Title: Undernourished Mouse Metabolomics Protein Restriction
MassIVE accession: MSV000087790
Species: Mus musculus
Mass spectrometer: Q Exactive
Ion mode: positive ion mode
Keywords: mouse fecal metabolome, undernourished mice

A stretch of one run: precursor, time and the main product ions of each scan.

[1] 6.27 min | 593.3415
strong (>30%): 303.174 180.104
medium (5-30%): 593.338 468.252 344.177 343.169 285.163 164.073 138.093 136.078 124.078
weak (<5%): 270.138 225.141 211.126 162.093 120.082 96.082 79.055

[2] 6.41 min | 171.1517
strong (>30%): 171.151 89.072 83.087 72.045
medium (5-30%): 55.055

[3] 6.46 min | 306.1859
strong (>30%): 306.186 151.077
medium (5-30%): 288.174 270.164 255.139 191.109 162.070 150.069 123.082 115.077 95.087
weak (<5%): 302.914 126.106 122.074 107.017 73.880 55.044

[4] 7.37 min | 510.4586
strong (>30%): 411.366 189.130 149.098
medium (5-30%): 429.381 203.146 175.114 174.106
weak (<5%): 329.288 121.103 119.087 109.103 83.087 81.071 69.071

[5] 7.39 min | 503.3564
strong (>30%): 503.356
medium (5-30%): 362.282 233.159 131.087 107.087 95.087 91.055 81.071 79.055 69.071 67.055 62.061 57.071 55.055

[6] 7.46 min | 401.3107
strong (>30%): 149.098
medium (5-30%): 401.307 189.130 121.103 121.066
weak (<5%): 282.817 237.924 203.145 142.112 105.071 95.865 95.087 93.071 83.087 81.071 79.055 69.071 67.893

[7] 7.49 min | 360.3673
strong (>30%): 360.367 91.055 58.066
medium (5-30%): 268.303

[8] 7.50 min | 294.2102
strong (>30%): 221.120 203.109 161.098 57.071
medium (5-30%): 277.184 179.108 175.114 165.057
weak (<5%): 294.213 137.062 105.061 95.087 71.050 55.019

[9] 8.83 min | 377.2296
strong (>30%): 156.138 57.070
medium (5-30%): 100.076
weak (<5%): 370.143 302.252 237.869 162.072 67.072 57.041
